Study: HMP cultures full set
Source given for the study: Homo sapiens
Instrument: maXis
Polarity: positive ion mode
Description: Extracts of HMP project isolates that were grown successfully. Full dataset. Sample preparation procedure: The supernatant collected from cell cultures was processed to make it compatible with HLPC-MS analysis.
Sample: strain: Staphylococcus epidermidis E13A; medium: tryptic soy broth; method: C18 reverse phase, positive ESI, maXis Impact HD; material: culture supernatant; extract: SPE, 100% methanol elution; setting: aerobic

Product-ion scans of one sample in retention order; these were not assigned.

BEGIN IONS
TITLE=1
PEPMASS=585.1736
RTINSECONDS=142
86.0667 13
131.0798 6
197.0750 5
199.0537 9
226.0587 5
227.0419 12
229.0580 6
242.0855 15
344.0925 100
345.0952 16
486.1307 4
585.1733 31
END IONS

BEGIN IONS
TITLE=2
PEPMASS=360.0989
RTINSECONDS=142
86.0668 5
104.0195 15
116.0348 57
117.0389 4
120.0442 39
167.0346 10
201.0508 7
217.0748 100
218.0783 11
229.0937 61
230.0959 7
245.0637 73
246.0685 8
263.0698 31
264.0716 4
360.1015 33
END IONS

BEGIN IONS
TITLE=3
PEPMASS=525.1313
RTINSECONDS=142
86.0669 7
130.0113 5
147.0343 13
227.0423 5
244.0646 100
245.0677 10
END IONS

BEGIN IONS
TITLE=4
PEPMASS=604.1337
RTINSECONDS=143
116.0334 8
136.0339 23
169.0842 21
197.0727 11
227.0390 16
229.0539 4
233.0636 13
245.0453 5
261.0515 18
262.0548 3
326.0825 11
360.0941 15
361.0970 3
441.1147 10
461.1143 5
489.1019 46
490.1044 11
604.1341 100
END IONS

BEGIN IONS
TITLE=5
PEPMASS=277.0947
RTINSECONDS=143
84.0142 65
86.0659 94
98.0264 11
101.0369 8
115.0516 8
126.0167 7
130.0088 79
147.0316 24
151.0764 9
169.0843 29
183.0979 56
190.0857 12
197.0706 20
211.0851 100
212.0899 10
227.0397 34
244.0600 60
245.0620 13
END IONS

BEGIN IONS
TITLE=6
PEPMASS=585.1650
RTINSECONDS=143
86.0651 15
131.0762 7
197.0726 6
199.0509 11
208.0387 5
227.0403 12
229.0538 7
242.0822 16
244.0623 5
344.0873 100
345.0900 17
585.1641 28
END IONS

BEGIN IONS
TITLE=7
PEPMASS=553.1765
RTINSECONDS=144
86.0645 7
120.0417 5
130.0076 10
136.0326 7
147.0297 16
183.0929 14
211.0806 12
244.0579 100
245.0421 31
310.1236 6
343.1003 8
553.1765 81
END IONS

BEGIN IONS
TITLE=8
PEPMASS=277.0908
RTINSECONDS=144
84.0120 100
84.0486 66
86.0648 83
120.0393 19
130.0079 38
147.0298 35
166.0403 16
169.0849 36
171.0826 13
183.0952 58
190.0790 33
197.0720 40
198.0695 13
211.0791 88
212.0824 13
214.0991 16
227.0376 32
244.0578 73
END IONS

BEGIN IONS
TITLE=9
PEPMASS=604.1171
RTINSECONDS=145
86.0630 4
116.0299 11
136.0302 27
169.0793 25
197.0668 13
227.0337 16
229.0466 5
233.0571 13
234.0572 4
244.0532 4
245.0378 5
261.0427 20
326.0707 9
360.0819 14
441.1015 10
489.0868 45
490.0933 7
604.1166 100
END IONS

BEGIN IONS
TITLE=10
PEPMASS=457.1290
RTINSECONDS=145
84.0113 24
86.0634 33
102.0173 14
132.0578 15
169.0799 31
181.0397 65
197.0676 23
199.0450 32
209.0276 60
227.0320 19
231.1000 100
280.0813 63
308.0664 20
328.1235 23
357.1051 30
393.1303 15
439.1241 31
457.1306 66
END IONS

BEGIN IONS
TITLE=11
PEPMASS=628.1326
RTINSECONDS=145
127.0411 8
141.0531 6
155.0287 17
186.0627 10
214.0500 4
243.0554 5
284.0338 14
415.0885 100
416.0909 21
628.1318 8
END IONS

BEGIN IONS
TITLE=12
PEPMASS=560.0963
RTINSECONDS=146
120.0376 21
141.0531 23
169.0401 24
217.0624 6
245.0347 100
246.0387 12
316.0659 20
392.0584 22
393.0618 5
489.0781 6
560.0956 79
END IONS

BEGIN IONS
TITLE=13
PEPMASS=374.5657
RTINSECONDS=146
84.0090 8
84.0462 11
86.0612 12
102.0153 15
104.0114 11
120.0354 11
129.0537 9
140.0205 5
147.0605 17
167.0236 69
168.0259 8
185.0281 29
215.0142 9
217.0606 18
226.0795 7
233.0167 35
244.0841 100
245.0690 16
END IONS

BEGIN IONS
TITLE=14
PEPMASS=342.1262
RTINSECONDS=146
86.0609 10
183.0863 8
211.0724 10
229.0777 100
230.0801 11
342.1265 23
END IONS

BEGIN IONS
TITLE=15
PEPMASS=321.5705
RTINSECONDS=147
84.0092 45
86.0609 80
101.0306 8
102.0156 12
115.0429 45
118.0419 17
120.0361 5
143.0667 100
144.0693 8
167.0238 6
171.0528 13
183.0511 9
195.0096 6
196.0364 6
198.0546 15
226.0445 32
227.0415 6
229.0472 6
END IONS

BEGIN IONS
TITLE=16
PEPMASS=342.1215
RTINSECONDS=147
86.0594 13
183.0828 7
211.0704 10
229.0743 100
230.0770 9
342.1209 24
END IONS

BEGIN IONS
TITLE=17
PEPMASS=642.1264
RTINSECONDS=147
86.0607 5
115.0412 14
143.0658 7
198.0530 13
199.0355 5
212.0291 5
226.0390 28
227.0230 6
244.0453 8
355.0379 12
357.0551 7
413.0978 10
455.0598 5
472.0790 100
473.0774 35
525.0898 13
624.1241 5
642.1249 18
END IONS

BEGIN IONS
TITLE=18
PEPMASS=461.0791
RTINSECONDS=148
157.0374 11
205.0254 14
229.0713 100
230.0750 10
233.0103 5
END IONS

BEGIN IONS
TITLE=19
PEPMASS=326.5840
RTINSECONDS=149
84.0055 6
86.0570 36
128.0540 9
129.9959 12
147.0179 23
169.0674 23
185.0942 43
191.0731 6
197.0533 16
213.0786 17
227.0159 14
244.0371 100
245.0405 12
310.0963 13
END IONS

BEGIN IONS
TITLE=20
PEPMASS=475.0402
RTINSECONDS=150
171.0073 9
218.9937 11
229.0650 100
230.0681 11
END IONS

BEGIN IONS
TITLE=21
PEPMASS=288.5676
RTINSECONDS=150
83.0210 4
86.0558 23
95.0169 4
110.0229 100
111.0246 6
116.0204 69
117.0234 4
161.0438 5
178.0619 26
223.0681 38
224.0697 5
251.0520 47
252.0538 6
END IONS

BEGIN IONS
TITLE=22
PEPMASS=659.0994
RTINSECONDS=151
120.0314 5
143.0604 4
171.0467 5
217.0518 23
245.0224 100
246.0256 12
268.0662 10
387.0963 9
415.0818 16
489.0555 61
490.0584 17
560.0676 5
657.0835 6
659.0987 27
END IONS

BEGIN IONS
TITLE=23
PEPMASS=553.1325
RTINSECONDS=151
86.0572 6
87.0154 4
167.0178 7
183.0786 6
184.0374 7
195.0027 5
211.0652 8
212.0230 14
229.0686 33
230.0269 5
230.0705 5
239.0497 4
309.0301 10
325.0685 16
326.0553 4
343.0717 9
440.0902 16
553.1324 100
END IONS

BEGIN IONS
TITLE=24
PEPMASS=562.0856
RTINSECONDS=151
104.0087 12
130.0332 10
175.0403 6
185.0212 10
203.0263 8
229.0690 100
230.0719 13
316.0167 9
360.0637 16
END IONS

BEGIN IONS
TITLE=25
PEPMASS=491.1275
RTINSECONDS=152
120.0374 17
136.0276 25
183.0513 4
199.0417 10
217.0631 8
227.0281 7
229.0454 11
229.0801 100
230.0831 10
235.0681 9
245.0488 10
263.0545 4
344.0721 29
345.0769 5
374.0518 8
END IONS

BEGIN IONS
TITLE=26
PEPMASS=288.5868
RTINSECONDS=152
83.0275 6
86.0609 17
110.0307 100
111.0334 5
116.0280 88
117.0296 4
161.0564 6
178.0744 21
223.0832 38
224.0830 6
251.0686 52
252.0733 8
274.0277 4
END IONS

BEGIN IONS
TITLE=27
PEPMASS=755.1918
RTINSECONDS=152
86.0660 9
167.0333 9
184.0558 7
195.0221 4
212.0440 33
229.0914 41
230.0952 5
309.0622 7
316.0656 5
413.0937 4
440.1331 100
441.1361 22
527.1052 20
528.1084 6
738.1699 7
755.1921 56
END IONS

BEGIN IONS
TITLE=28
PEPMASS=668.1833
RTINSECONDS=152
125.0325 5
167.0333 14
184.0558 12
195.0211 7
201.0673 14
212.0439 41
229.0917 68
230.0943 8
239.0733 6
309.0615 13
326.0833 5
440.1329 100
441.1357 23
651.1627 5
668.1819 12
END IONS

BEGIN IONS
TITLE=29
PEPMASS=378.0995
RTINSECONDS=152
86.0658 87
87.0247 11
115.0132 10
115.0508 18
131.0407 9
132.0616 10
157.0138 31
167.0327 34
175.0218 18
183.0964 12
184.0560 26
195.0227 9
203.0087 22
212.0443 92
229.0915 100
230.0939 11
309.0612 17
316.0677 12
END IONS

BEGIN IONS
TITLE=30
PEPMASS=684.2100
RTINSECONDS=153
86.0658 21
213.0290 5
215.0794 39
216.0845 4
230.0499 100
231.0352 16
243.0676 57
244.0703 6
329.0926 6
356.1232 38
357.1234 8
427.1768 14
455.1636 52
456.1678 12
684.2083 17
END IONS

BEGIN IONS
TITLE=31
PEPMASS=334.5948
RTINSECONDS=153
86.0659 47
88.0088 5
125.0320 11
141.0603 13
156.0564 18
167.0336 16
183.0973 6
184.0561 14
195.0219 10
201.0675 100
202.0707 8
212.0446 55
213.0471 6
229.0552 8
229.0915 51
230.0955 5
309.0645 9
326.0832 5
END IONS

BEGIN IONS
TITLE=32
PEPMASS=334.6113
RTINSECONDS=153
86.0704 34
88.0130 4
125.0385 9
141.0674 9
156.0640 14
167.0418 19
183.1078 4
184.0640 15
195.0314 11
201.0771 100
202.0808 10
212.0546 52
213.0564 5
229.0679 6
229.1032 48
230.1044 5
309.0775 7
326.1007 5
END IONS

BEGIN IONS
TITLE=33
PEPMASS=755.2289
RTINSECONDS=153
86.0708 16
115.0548 9
167.0410 13
184.0657 10
195.0314 9
212.0549 41
226.0676 24
229.1024 63
309.0767 11
355.0836 15
440.1544 100
441.1555 20
472.1376 37
473.1430 11
507.1443 11
527.1277 19
636.1555 16
755.2297 52
END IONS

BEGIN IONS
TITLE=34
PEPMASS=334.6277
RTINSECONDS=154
86.0750 43
88.0168 9
125.0433 12
132.0749 6
141.0735 10
156.0712 19
167.0502 14
184.0734 16
195.0401 6
201.0869 100
202.0888 10
212.0640 55
213.0691 5
229.0766 6
229.1134 53
230.1197 6
309.0964 8
326.1137 5
END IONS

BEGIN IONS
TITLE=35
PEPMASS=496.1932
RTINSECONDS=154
183.1152 25
266.0676 35
267.0702 5
328.1665 7
351.1432 100
352.1461 17
379.1343 26
380.1358 5
END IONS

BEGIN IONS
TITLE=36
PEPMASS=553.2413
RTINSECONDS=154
86.0743 5
155.0873 5
200.1036 12
228.0940 6
229.1143 30
325.1316 4
326.1520 100
327.1547 16
END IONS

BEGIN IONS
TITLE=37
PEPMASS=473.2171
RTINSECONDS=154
86.0745 100
102.0315 12
197.0912 6
215.1002 36
216.1032 6
229.1129 7
231.1288 69
232.1322 7
243.0913 96
244.0946 11
356.1587 21
360.1510 5
473.2169 5
END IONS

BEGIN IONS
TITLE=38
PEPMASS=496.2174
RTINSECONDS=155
183.1249 19
215.1111 8
266.0806 33
267.0841 5
328.1825 8
351.1604 100
352.1634 19
379.1526 25
380.1555 5
478.2088 4
END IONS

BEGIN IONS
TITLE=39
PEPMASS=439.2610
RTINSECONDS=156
86.0829 29
116.0569 17
183.1335 41
211.1272 100
212.1303 10
229.1368 27
296.2118 4
324.2054 65
325.2082 11
326.1845 34
327.1864 5
439.2614 83
END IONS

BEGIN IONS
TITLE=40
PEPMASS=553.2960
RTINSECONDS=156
86.0832 5
200.1233 11
228.1172 6
229.1369 28
325.1639 4
326.1843 100
327.1875 18
END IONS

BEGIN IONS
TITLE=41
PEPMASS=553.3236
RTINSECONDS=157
86.0872 5
200.1330 9
228.1279 5
229.1479 29
326.2001 100
327.2033 16
360.1841 6
END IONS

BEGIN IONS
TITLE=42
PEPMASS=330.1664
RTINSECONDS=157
84.0354 80
102.0460 76
118.0784 87
120.0717 74
128.1016 13
141.0931 74
169.0907 100
183.1062 60
193.1112 57
217.1252 43
218.1315 12
227.0952 44
229.1128 35
245.1209 44
270.1495 16
298.1446 53
316.1574 70
317.1606 18
END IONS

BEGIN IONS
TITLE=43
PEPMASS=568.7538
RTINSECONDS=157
86.0876 33
127.0789 30
141.0946 25
155.0741 53
169.1264 74
186.1169 100
197.1216 27
201.1160 29
214.1120 42
230.1071 18
284.1173 59
312.1483 19
328.2163 89
338.1269 38
397.2003 22
409.2000 38
413.2121 32
437.1944 38
END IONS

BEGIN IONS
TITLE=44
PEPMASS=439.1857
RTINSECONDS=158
86.0682 36
116.0370 26
183.1023 43
184.1044 5
211.0911 100
212.0936 11
213.1069 6
229.0975 31
230.1005 4
296.1603 5
324.1493 64
325.1527 10
326.1281 39
327.1318 5
439.1856 96
END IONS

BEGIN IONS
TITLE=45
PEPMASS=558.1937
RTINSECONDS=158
199.0936 4
263.0746 27
327.1320 6
360.1046 100
361.1075 21
END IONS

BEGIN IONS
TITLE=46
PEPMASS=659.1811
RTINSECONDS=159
86.0686 17
120.0467 18
141.0642 18
169.0527 28
199.0583 33
215.0842 18
217.0795 31
227.0432 27
229.0599 28
229.0960 26
245.0559 31
326.1282 40
327.1295 14
344.0967 54
489.1118 15
491.1215 12
657.1649 20
659.1815 100
END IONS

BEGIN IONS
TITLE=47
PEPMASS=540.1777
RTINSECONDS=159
86.0680 32
120.0489 9
126.0556 6
141.0673 8
155.0764 9
183.0683 6
183.1026 25
200.0886 22
201.0727 15
211.0919 12
215.0539 6
215.0846 100
216.0921 9
228.0785 13
308.1198 10
316.1083 9
325.0972 6
328.1471 7
END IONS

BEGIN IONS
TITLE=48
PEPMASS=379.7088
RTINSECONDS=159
84.0370 30
102.0487 51
118.0810 100
120.0759 48
141.0981 17
143.1139 56
169.0932 11
171.1088 50
183.1088 16
199.1045 30
217.1318 88
227.1018 64
229.1173 40
245.1273 87
247.1256 11
268.1646 44
326.1712 19
344.1825 78
END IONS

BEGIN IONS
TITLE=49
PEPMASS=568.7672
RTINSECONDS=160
86.0896 39
127.0809 22
141.0992 17
155.0788 43
186.1218 100
187.1048 29
201.1214 44
214.1177 37
215.1351 16
229.1523 17
230.1119 74
284.1240 50
312.1561 17
328.2249 16
397.2070 20
413.2233 73
413.7232 28
496.2788 17
END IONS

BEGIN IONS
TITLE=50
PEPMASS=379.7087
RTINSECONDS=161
84.0385 32
102.0485 100
118.0812 76
141.0962 34
143.1154 47
169.0915 36
171.1090 44
183.1088 33
197.1230 23
199.1093 35
217.1317 72
227.0957 48
245.1291 56
268.1584 41
316.1670 23
326.1717 25
344.1811 67
378.1969 76
END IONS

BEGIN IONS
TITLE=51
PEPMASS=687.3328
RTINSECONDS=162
86.0905 18
120.0762 11
167.0773 14
207.1106 10
212.1010 14
215.1367 15
217.0798 25
229.1540 100
230.1127 34
230.1530 15
243.1347 10
288.1201 13
312.1934 19
440.2503 33
441.2540 9
455.2832 11
534.2161 8
540.2731 9
END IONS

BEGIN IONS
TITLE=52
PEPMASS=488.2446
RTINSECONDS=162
86.0891 25
116.0644 100
120.0723 20
134.0671 56
136.0706 13
173.1252 13
178.0840 25
197.1288 15
206.0813 33
215.1388 12
224.0860 12
229.1538 21
243.1308 13
247.1520 26
263.1397 22
326.2076 22
468.2163 39
469.2155 13
END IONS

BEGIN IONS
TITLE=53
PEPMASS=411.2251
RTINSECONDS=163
84.0367 54
102.0484 36
116.0616 25
129.0620 22
167.0795 47
169.1304 99
170.1335 27
195.0725 24
197.1259 44
213.0869 68
215.1364 89
233.1409 26
241.0770 50
272.1563 35
310.2058 30
338.1297 31
367.2327 100
409.2101 24
END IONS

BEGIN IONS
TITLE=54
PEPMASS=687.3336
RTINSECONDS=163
86.0885 50
116.0638 16
120.0731 21
199.1044 18
215.1382 40
229.1530 100
230.1120 92
230.1536 23
231.1147 27
243.1318 45
312.1929 46
356.2171 34
440.2476 23
455.2902 29
540.2646 28
573.2660 18
684.3835 16
685.3810 30
END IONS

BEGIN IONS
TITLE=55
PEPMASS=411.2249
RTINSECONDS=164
84.0374 23
86.0902 42
116.0637 31
120.0499 26
120.0725 25
126.0856 22
132.0971 20
167.0883 26
169.1305 100
192.1013 27
195.0588 18
215.1355 73
233.1417 22
259.0898 20
272.1559 32
339.2451 28
367.2363 27
368.2350 25
END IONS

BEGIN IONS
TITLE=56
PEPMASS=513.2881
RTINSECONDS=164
86.0888 34
118.0838 12
120.0747 18
130.0444 12
132.0936 12
148.0668 12
154.0873 14
171.1473 18
185.1635 12
198.1316 12
217.1295 17
229.1536 89
245.1130 100
246.1152 24
323.1599 12
328.2152 11
342.1956 14
356.1428 13
END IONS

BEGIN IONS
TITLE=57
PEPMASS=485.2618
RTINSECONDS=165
84.0373 47
86.0901 99
87.0942 29
102.0490 71
103.0495 26
116.0634 32
132.0997 34
169.0628 22
197.1277 100
213.1176 32
225.1203 96
229.0984 21
229.1535 26
243.1322 82
261.1419 36
354.1679 37
355.1637 22
421.2488 28
END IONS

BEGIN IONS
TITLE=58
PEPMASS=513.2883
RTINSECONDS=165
84.0727 32
86.0904 43
116.0679 28
158.1125 14
183.1145 15
197.1296 24
215.1416 18
227.1091 22
229.1542 100
230.1470 17
238.1276 16
245.1162 59
265.0763 15
297.1853 15
309.1726 14
328.2249 15
338.1950 16
379.1933 14
END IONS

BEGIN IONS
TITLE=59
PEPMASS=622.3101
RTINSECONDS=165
86.0903 36
120.0740 12
183.1468 7
186.1207 10
201.1225 76
229.1151 34
229.1530 18
279.1722 25
326.2084 13
344.1458 100
345.1498 15
360.1862 7
429.2346 20
430.2248 8
457.2327 37
458.2336 17
619.2959 8
622.3107 10
END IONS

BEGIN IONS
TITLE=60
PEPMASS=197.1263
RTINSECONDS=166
95.0787 5
98.0462 3
98.0556 4
100.0710 8
129.0857 5
141.1273 6
154.9485 5
155.0773 9
169.1326 13
174.0472 4
174.9750 8
180.0977 4
197.1263 100
END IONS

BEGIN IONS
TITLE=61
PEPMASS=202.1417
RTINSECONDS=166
86.0888 100
101.9598 4
131.0509 6
132.0973 88
133.1013 15
146.0506 5
156.0900 5
156.1365 12
157.1371 6
168.9718 4
172.0226 4
END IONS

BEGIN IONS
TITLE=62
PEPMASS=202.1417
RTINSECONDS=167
86.0903 85
87.0891 5
132.0976 100
133.1023 6
146.9553 5
156.0993 6
156.1368 31
184.1299 5
188.0738 5
202.1447 9
END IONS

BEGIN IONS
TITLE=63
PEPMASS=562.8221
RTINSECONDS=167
86.0895 25
118.0823 26
120.0750 46
195.1100 27
199.1032 43
217.1360 26
227.1020 25
229.1173 39
229.1512 58
245.1277 30
292.1682 26
340.6909 27
344.1852 68
345.1871 27
455.2689 27
461.2335 28
560.3040 100
561.3013 38
END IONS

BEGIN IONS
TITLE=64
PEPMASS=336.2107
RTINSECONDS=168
86.0893 58
87.0928 6
93.0624 5
98.0535 8
120.0758 100
121.0775 6
126.0497 13
132.0980 47
167.1155 9
171.1458 25
182.1121 6
183.1288 19
195.1118 12
199.1402 8
217.1305 6
245.1276 6
279.1690 8
296.1992 19
END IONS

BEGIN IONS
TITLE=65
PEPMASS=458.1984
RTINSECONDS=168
86.0891 39
116.0632 8
119.0643 5
120.0735 6
132.0981 8
154.1182 5
155.0464 5
166.0832 6
181.0379 6
197.1210 10
202.0517 7
229.1533 100
230.0404 7
231.1665 5
237.1250 7
281.0983 5
309.0896 10
310.0954 7
END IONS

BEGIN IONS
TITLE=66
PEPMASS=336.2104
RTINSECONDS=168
86.0896 61
98.0505 9
115.0848 4
120.0750 100
121.0786 10
126.0560 6
132.0968 39
167.1138 7
171.1455 20
183.1275 20
195.1089 12
199.1444 13
201.1223 5
217.1339 8
279.1731 6
296.1956 20
314.1841 8
END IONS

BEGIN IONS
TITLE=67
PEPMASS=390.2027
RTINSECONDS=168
86.0890 48
103.0510 17
110.0681 10
120.0759 100
121.0836 11
130.0640 10
132.0984 56
133.1000 15
166.0847 63
167.0784 12
186.0925 12
197.1273 20
223.1217 16
229.0869 10
231.1087 41
232.1185 19
279.1698 12
347.1653 9
END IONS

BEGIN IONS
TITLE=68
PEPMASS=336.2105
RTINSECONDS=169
86.0892 91
98.0558 17
110.0664 26
120.0751 100
132.0966 45
133.0998 13
167.1129 13
171.1469 26
183.1288 43
195.1115 15
199.1342 15
201.1211 30
212.0959 18
217.1298 20
229.1536 24
296.1919 28
314.1847 25
334.1715 12
END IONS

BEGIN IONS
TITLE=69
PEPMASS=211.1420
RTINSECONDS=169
84.9527 3
86.0872 15
98.0552 4
110.0668 2
114.0866 7
126.0341 3
138.1198 3
151.0591 2
153.0532 3
154.0680 2
167.1191 4
176.0190 2
183.1509 15
199.0536 3
206.0673 2
211.1428 100
END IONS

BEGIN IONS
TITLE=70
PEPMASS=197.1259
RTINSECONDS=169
98.0531 15
100.0842 8
128.0549 5
130.0876 6
150.0678 7
152.1046 5
153.0623 6
154.0575 7
154.0767 9
154.1125 6
154.9623 5
155.0832 5
156.0754 8
174.9662 4
182.0709 6
184.9483 6
193.0373 6
197.1262 100
END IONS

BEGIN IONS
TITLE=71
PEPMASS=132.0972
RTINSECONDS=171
85.9991 5
86.0893 100
87.0889 10
91.9508 8
108.9505 10
119.0126 9
132.0963 20
END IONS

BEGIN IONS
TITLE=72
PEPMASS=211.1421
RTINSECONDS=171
86.0565 3
86.0710 3
86.0905 12
125.0857 2
138.1226 2
139.0217 3
155.0768 6
162.0033 2
165.0328 4
178.0326 2
183.1471 13
184.1465 2
188.0784 8
188.1037 3
192.0436 2
193.0692 2
205.0345 3
211.1427 100
END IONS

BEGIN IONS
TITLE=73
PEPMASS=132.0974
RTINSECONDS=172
86.0905 100
97.0223 6
122.9881 4
125.0664 7
132.0989 20
END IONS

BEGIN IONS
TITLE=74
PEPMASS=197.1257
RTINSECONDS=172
98.0545 13
100.0694 4
124.1039 4
125.1090 4
150.0865 2
153.0609 4
153.0941 5
154.0703 3
169.1229 11
176.0168 4
181.1000 5
190.0355 3
197.1271 100
END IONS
